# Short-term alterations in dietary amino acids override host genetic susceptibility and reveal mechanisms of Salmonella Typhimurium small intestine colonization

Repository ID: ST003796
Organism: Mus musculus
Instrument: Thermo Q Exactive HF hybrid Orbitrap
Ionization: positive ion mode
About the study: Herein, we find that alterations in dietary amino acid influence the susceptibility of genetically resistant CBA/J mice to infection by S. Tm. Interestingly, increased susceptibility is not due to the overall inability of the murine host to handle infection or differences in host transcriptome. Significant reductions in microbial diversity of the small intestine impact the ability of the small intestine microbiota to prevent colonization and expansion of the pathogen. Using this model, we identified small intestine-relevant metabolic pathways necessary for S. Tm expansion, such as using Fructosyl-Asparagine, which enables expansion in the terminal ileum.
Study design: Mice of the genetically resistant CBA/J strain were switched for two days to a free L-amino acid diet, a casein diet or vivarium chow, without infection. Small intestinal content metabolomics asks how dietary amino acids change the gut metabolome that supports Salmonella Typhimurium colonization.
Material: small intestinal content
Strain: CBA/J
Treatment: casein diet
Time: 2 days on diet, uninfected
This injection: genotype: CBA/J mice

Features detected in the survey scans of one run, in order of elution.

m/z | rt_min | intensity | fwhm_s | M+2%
804.8441 | 6.25 | 6.1e5 | 7 | -
228.9557 | 6.25 | 5.5e5 | 6 | -
171.1670 | 6.25 | 5.0e5 | 2 | -
668.8693 | 6.25 | 4.0e5 | 7 | -
770.8504 | 6.25 | 2.2e6 | 6 | 5
838.8377 | 6.25 | 1.6e6 | 8 | -
906.8251 | 6.25 | 1.0e6 | 8 | 6
872.8313 | 6.25 | 4.7e5 | 8 | -
736.8566 | 6.26 | 6.2e5 | 8 | -
92.0372 | 6.26 | 4.6e5 | 6 | -
567.8918 | 6.26 | 3.4e5 | 5 | -
974.8124 | 6.27 | 8.2e5 | 7 | -
1042.7999 | 6.27 | 5.1e5 | 7 | -
441.9354 | 6.27 | 3.3e5 | 7 | -
126.0219 | 6.28 | 2.3e6 | 2 | -
373.9480 | 6.28 | 3.8e5 | 5 | 9
940.8188 | 6.28 | 3.5e5 | 7 | -
169.9859 | 6.28 | 1.7e6 | 4 | -
305.9605 | 6.28 | 7.5e5 | 5 | -
237.9732 | 6.28 | 4.5e5 | 4 | -
74.0964 | 6.29 | 3.4e6 | 4 | -
118.0862 | 6.29 | 1.1e6 | 3 | -
148.0039 | 6.30 | 6.6e5 | 5 | -
102.1278 | 6.30 | 4.4e5 | 23 | -
126.0220 | 6.30 | 2.6e6 | 1 | -
203.0526 | 6.30 | 6.2e5 | 9 | -
617.2923 | 6.31 | 4.4e5 | 5 | -
74.0964 | 6.31 | 3.4e6 | 1 | -
118.0862 | 6.32 | 1.1e6 | 1 | -
184.0581 | 6.32 | 3.3e5 | 18 | -
74.0964 | 6.33 | 3.5e6 | 2 | -
118.0862 | 6.34 | 1.2e6 | 1 | -
203.0527 | 6.34 | 7.8e5 | 2 | -
118.0862 | 6.35 | 1.2e6 | 3 | -
189.1235 | 6.35 | 3.2e5 | 9 | -
74.0964 | 6.36 | 3.5e6 | 2 | -
695.3783 | 6.38 | 3.2e6 | 6 | 6
516.2991 | 6.38 | 4.1e5 | 6 | 4
700.3336 | 6.39 | 3.7e5 | 7 | -
205.0684 | 6.39 | 6.3e5 | 1 | -
500.3554 | 6.41 | 4.3e5 | 7 | -
522.3375 | 6.41 | 4.1e5 | 5 | -
74.0964 | 6.41 | 3.5e6 | 4 | -
722.3155 | 6.42 | 3.8e5 | 5 | -
203.0468 | 6.43 | 4.5e5 | 1 | -
319.1400 | 6.45 | 4.2e5 | 6 | -
341.1219 | 6.45 | 3.7e5 | 3 | -
203.0470 | 6.45 | 8.5e5 | 2 | -
294.1423 | 6.45 | 4.5e5 | 3 | -
282.1423 | 6.46 | 2.0e6 | 3 | -
277.0893 | 6.46 | 3.4e6 | 5 | -
494.2584 | 6.46 | 5.4e5 | 3 | -
302.1110 | 6.47 | 1.4e6 | 3 | -
312.1527 | 6.47 | 1.4e6 | 4 | -
346.1371 | 6.47 | 7.9e5 | 4 | -
334.1395 | 6.47 | 5.9e5 | 4 | -
340.1841 | 6.47 | 4.5e5 | 3 | -
339.1638 | 6.47 | 2.8e6 | 6 | -
367.1950 | 6.47 | 7.6e5 | 4 | -
198.0973 | 6.48 | 2.2e6 | 2 | -
280.1291 | 6.48 | 1.8e6 | 4 | -
205.0569 | 6.48 | 1.5e6 | 8 | -
318.2022 | 6.48 | 6.0e5 | 4 | -
666.3429 | 6.48 | 5.1e5 | 5 | -
242.1498 | 6.48 | 3.5e5 | 4 | -
724.3272 | 6.48 | 3.2e5 | 4 | -
324.1552 | 6.48 | 1.0e6 | 4 | -
290.1709 | 6.48 | 1.0e6 | 5 | -
272.1603 | 6.48 | 8.8e5 | 5 | -
312.1915 | 6.48 | 8.2e5 | 7 | -
316.1865 | 6.48 | 5.0e5 | 5 | -
598.2538 | 6.48 | 4.5e5 | 4 | -
317.1818 | 6.49 | 1.7e6 | 5 | -
345.2130 | 6.49 | 1.1e6 | 4 | -
644.3610 | 6.49 | 5.9e5 | 5 | -
518.1811 | 6.49 | 3.9e5 | 3 | -
153.1584 | 6.49 | 2.3e6 | 2 | -
118.0862 | 6.49 | 1.4e6 | 6 | -
328.1389 | 6.49 | 3.9e5 | 6 | -
297.0482 | 6.49 | 3.5e5 | 3 | -
244.0792 | 6.49 | 2.6e6 | 7 | -
330.2021 | 6.49 | 5.2e5 | 5 | -
331.1974 | 6.49 | 4.4e5 | 11 | -
198.0973 | 6.50 | 3.3e6 | 2 | -
495.2447 | 6.50 | 2.3e6 | 4 | -
517.1776 | 6.50 | 1.7e6 | 3 | -
461.1375 | 6.50 | 1.6e6 | 4 | -
219.0266 | 6.50 | 1.1e6 | 19 | -
180.0867 | 6.50 | 7.5e5 | 4 | -
545.2539 | 6.50 | 7.4e5 | 4 | 8
283.1263 | 6.50 | 5.4e5 | 4 | -
241.0818 | 6.50 | 4.3e5 | 4 | -
86.0968 | 6.50 | 3.3e5 | 6 | -
261.1444 | 6.50 | 1.8e6 | 4 | -
517.2269 | 6.50 | 5.5e5 | 4 | 10
243.1339 | 6.51 | 7.6e5 | 5 | -
492.0672 | 6.51 | 5.6e5 | 6 | -
559.2486 | 6.51 | 5.3e5 | 6 | -
492.2451 | 6.51 | 3.8e5 | 7 | -
570.0889 | 6.51 | 3.2e5 | 4 | -
